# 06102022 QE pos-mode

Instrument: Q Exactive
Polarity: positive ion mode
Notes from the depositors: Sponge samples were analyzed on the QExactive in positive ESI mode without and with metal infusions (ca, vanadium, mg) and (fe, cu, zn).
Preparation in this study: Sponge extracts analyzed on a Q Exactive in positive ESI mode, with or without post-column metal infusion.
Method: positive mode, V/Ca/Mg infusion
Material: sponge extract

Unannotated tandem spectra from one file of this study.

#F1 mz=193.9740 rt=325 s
S 20-100% at m/z 130.0170	141.9706	142.9785	170.9731.
M 5-20% at m/z 82.9334	102.0220	112.0064	118.9546	135.0443	147.9573	148.0274	152.9472	152.9624	156.9575.
W 0-5% at m/z 101.9513	107.0008	119.9623	124.9676	129.0206	129.9466	153.0325.

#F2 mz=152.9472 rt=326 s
S 20-100% at m/z 102.0220	107.0010	130.0170.
M 5-20% at m/z 84.0115	88.9903	112.0064	120.0327	148.0274.
W 0-5% at m/z 129.0208.

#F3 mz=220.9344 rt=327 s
S 20-100% at m/z 90.9767	179.9813	197.9921.
M 5-20% at m/z 100.0244	118.0351	174.9375	216.0023.
W 0-5% at m/z 82.0139	136.0463	192.9483	202.9975.

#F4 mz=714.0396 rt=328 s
S 20-100% at m/z 166.0500	237.0024	239.0000	294.0056.
M 5-20% at m/z 138.0553	158.0839	169.0524	207.9761	209.9738	246.9862	248.9837	249.9682	292.0082	502.9908	530.9865.
W 0-5% at m/z 85.0396	148.0396	184.0605	211.9906	221.9917	235.9897	247.9695	306.0041	440.9429	485.9613	513.9619.

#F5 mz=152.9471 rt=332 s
S 20-100% at m/z 102.0220	107.0010	130.0170.
M 5-20% at m/z 84.0114	88.9903	112.0063	120.0327	148.0274.
W 0-5% at m/z 125.0117	129.0204.

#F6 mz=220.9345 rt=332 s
S 20-100% at m/z 90.9767	179.9813	197.9921.
M 5-20% at m/z 100.0244	118.0350	174.9381	216.0022.
W 0-5% at m/z 82.0140	136.0459	192.9488	202.9980.

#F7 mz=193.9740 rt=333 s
S 20-100% at m/z 130.0170	141.9706	142.9785	170.9731.
M 5-20% at m/z 82.9334	102.0219	112.0065	118.9547	119.9626	135.0443	147.9574	148.0273	152.9625	156.9575.
W 0-5% at m/z 101.9514	107.0011	124.9678	129.0207	152.9473	153.0330.

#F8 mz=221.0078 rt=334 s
S 20-100% at m/z 90.9767	179.9813	197.9921.
M 5-20% at m/z 100.0244	118.0350	174.9380	192.9486.
W 0-5% at m/z 82.0140	136.0459	202.9978	216.0024.

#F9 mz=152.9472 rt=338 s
S 20-100% at m/z 102.0220	107.0010	130.0170.
M 5-20% at m/z 84.0114	88.9903	112.0064	120.0326	148.0274.
W 0-5% at m/z 125.0117	129.0205.

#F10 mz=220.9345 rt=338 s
S 20-100% at m/z 90.9767	179.9813	197.9921.
M 5-20% at m/z 100.0244	118.0351	174.9380	216.0023.
W 0-5% at m/z 82.0138	136.0461	192.9485	202.9976.

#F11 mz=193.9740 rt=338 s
S 20-100% at m/z 130.0170	141.9706	142.9784	170.9730.
M 5-20% at m/z 82.9334	102.0220	112.0063	118.9545	124.9678	135.0443	147.9571	148.0275	152.9624	156.9574.
W 0-5% at m/z 84.0109	107.0011	119.9625	129.0206	129.9466	152.9473	153.0325.

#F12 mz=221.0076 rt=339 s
S 20-100% at m/z 90.9767	179.9813	197.9922.
M 5-20% at m/z 100.0244	118.0351	174.9384	216.0025.
W 0-5% at m/z 82.0139	192.9483	202.9974.

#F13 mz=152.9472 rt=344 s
S 20-100% at m/z 102.0221	107.0010	130.0170.
M 5-20% at m/z 84.0115	88.9904	112.0064	120.0327	148.0273.
W 0-5% at m/z 125.0117	129.0206.

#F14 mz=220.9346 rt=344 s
S 20-100% at m/z 90.9767	179.9814	197.9922.
M 5-20% at m/z 100.0244	118.0351	174.9378	216.0029.
W 0-5% at m/z 82.0140	136.0460	192.9488	202.9976.

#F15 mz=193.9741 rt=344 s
S 20-100% at m/z 130.0170	141.9706	142.9785	170.9731.
M 5-20% at m/z 82.9334	102.0221	112.0064	118.9547	135.0443	147.9576	148.0274	152.9624	156.9575.
W 0-5% at m/z 88.9902	107.0012	119.9624	124.9682	129.0202	152.9472	153.0327.

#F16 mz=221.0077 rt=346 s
S 20-100% at m/z 90.9767	179.9814	197.9921.
M 5-20% at m/z 82.0139	100.0244	118.0351	174.9378	216.0025.
W 0-5% at m/z 136.0457	192.9488	202.9972.

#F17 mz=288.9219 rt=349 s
S 20-100% at m/z 90.9767	220.9345.
M 5-20% at m/z 226.1804	242.9060.
W 0-5% at m/z 84.9598	206.9220	224.8965	224.9327	242.9492.

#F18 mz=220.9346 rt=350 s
S 20-100% at m/z 90.9767	179.9814	197.9921.
M 5-20% at m/z 100.0244	118.0351	174.9380	216.0025.
W 0-5% at m/z 82.0140	136.0461	192.9485	202.9975.

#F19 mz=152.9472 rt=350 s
S 20-100% at m/z 102.0221	107.0010	130.0170.
M 5-20% at m/z 84.0115	88.9903	112.0064	120.0327	148.0274.
W 0-5% at m/z 129.0207.

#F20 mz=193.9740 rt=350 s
S 20-100% at m/z 130.0170	141.9706	142.9785	170.9731.
M 5-20% at m/z 82.9334	102.0221	112.0064	118.9546	135.0443	147.9573	148.0273	152.9625	156.9573.
W 0-5% at m/z 84.0112	88.9900	107.0006	119.9625	124.9676	129.0208	152.9473	153.0328.

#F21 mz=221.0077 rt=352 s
S 20-100% at m/z 90.9767	179.9813	197.9921.
M 5-20% at m/z 100.0244	118.0351	174.9381	216.0023.
W 0-5% at m/z 82.0138	136.0460	192.9489	202.9974.

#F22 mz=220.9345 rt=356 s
S 20-100% at m/z 90.9767	179.9814	197.9921.
M 5-20% at m/z 100.0245	118.0351	174.9380	216.0027.
W 0-5% at m/z 82.0139	136.0459	192.9489	202.9978.

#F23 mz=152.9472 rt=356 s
S 20-100% at m/z 102.0220	107.0010	130.0170.
M 5-20% at m/z 84.0115	88.9903	112.0063	120.0327	148.0274.
W 0-5% at m/z 129.0205.

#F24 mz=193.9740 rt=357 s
S 20-100% at m/z 130.0170	141.9706	142.9785	170.9730.
M 5-20% at m/z 82.9334	102.0221	112.0064	118.9547	119.9623	124.9675	135.0443	147.9574	148.0274	152.9472	152.9623	156.9574.
W 0-5% at m/z 84.0115	101.9514	107.0010	120.0324	129.0205	153.0325	165.9940.

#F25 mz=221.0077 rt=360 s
S 20-100% at m/z 90.9767	99.0442	179.9813.
M 5-20% at m/z 100.0243	118.0351	197.9921.
W 0-5% at m/z 82.0140	147.0808	174.9377	192.9485	202.9971	216.0022.

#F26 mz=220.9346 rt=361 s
S 20-100% at m/z 90.9767	99.0441.
M 5-20% at m/z 179.9813	197.9921.
W 0-5% at m/z 100.0244	118.0351	174.9378.

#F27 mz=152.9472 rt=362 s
S 20-100% at m/z 102.0220	107.0010	130.0170.
M 5-20% at m/z 84.0115	88.9903	112.0064	120.0326	148.0273.
W 0-5% at m/z 129.0205.

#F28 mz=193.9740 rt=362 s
S 20-100% at m/z 130.0170	141.9707	142.9785	170.9731.
M 5-20% at m/z 82.9334	102.0221	107.0008	112.0064	118.9546	135.0443	147.9571	148.0275	152.9472	152.9624	156.9575.
W 0-5% at m/z 84.0111	88.9899	101.9513	119.9627	120.0323	124.9680	129.0206	129.9466	153.0322.

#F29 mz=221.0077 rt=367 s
S 20-100% at m/z 90.9767	179.9814	197.9921.
M 5-20% at m/z 99.0442	100.0244	118.0351	174.9383.
W 0-5% at m/z 82.0139	136.0457	192.9488	202.9979	216.0024.

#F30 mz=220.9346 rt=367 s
S 20-100% at m/z 90.9767	179.9814	197.9921.
M 5-20% at m/z 99.0441	100.0244	118.0351	174.9378	192.9489	216.0024.
W 0-5% at m/z 82.0139	136.0459	197.9541	202.9982.

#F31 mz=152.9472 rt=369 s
S 20-100% at m/z 102.0221	107.0010	130.0171.
M 5-20% at m/z 84.0115	88.9903	112.0064	120.0327	148.0275.
W 0-5% at m/z 125.0116	129.0205.

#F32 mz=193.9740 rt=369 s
S 20-100% at m/z 130.0171	141.9707	142.9785	170.9731.
M 5-20% at m/z 82.9335	102.0221	112.0064	118.9547	124.9679	135.0443	147.9574	148.0275	152.9627	153.0329	156.9577.
W 0-5% at m/z 84.0114	88.9904	101.9518	107.0009	119.9624	120.0328	129.0209	129.9470	152.9475.

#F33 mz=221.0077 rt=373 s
S 20-100% at m/z 90.9767	179.9814	197.9922.
M 5-20% at m/z 100.0245	118.0351	174.9383	216.0027.
W 0-5% at m/z 82.0140	136.0461	192.9489	202.9973.

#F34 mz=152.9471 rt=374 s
S 20-100% at m/z 102.0220	107.0010	130.0170.
M 5-20% at m/z 84.0114	88.9903	112.0064	120.0327	148.0273.
W 0-5% at m/z 125.0117	129.0207.

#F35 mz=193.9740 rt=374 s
S 20-100% at m/z 130.0170	141.9707	142.9785	170.9731.
M 5-20% at m/z 82.9333	102.0220	107.0009	112.0065	118.9547	135.0444	147.9574	148.0275	152.9473	152.9626	153.0326	156.9575.
W 0-5% at m/z 84.0114	88.9902	101.9515	119.9623	124.9677	129.0211.

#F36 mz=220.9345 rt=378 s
S 20-100% at m/z 90.9767	179.9814	197.9921.
M 5-20% at m/z 100.0244	118.0351	174.9379	192.9488	216.0023.
W 0-5% at m/z 82.0140	136.0462	202.9976.

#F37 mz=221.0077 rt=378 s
S 20-100% at m/z 90.9767	179.9814	197.9922.
M 5-20% at m/z 100.0245	118.0352	216.0021.
W 0-5% at m/z 82.0139	136.0458	174.9378	192.9487	202.9972.

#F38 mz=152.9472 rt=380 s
S 20-100% at m/z 102.0220	107.0010	130.0170.
M 5-20% at m/z 84.0115	88.9903	112.0064	120.0327	148.0275.
W 0-5% at m/z 125.0116	129.0207.

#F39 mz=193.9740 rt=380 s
S 20-100% at m/z 130.0170	141.9706	142.9785	170.9730.
M 5-20% at m/z 82.9334	102.0220	112.0063	118.9546	135.0443	147.9575	148.0273	152.9473	152.9626	156.9577.
W 0-5% at m/z 84.0114	88.9901	107.0008	119.9624	120.0328	124.9678	129.0207	129.9467	153.0328.

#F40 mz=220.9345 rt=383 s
S 20-100% at m/z 90.9767	179.9813	197.9920.
M 5-20% at m/z 100.0244	118.0351	174.9380	216.0025.
W 0-5% at m/z 82.0139	136.0461	192.9488	202.9973.
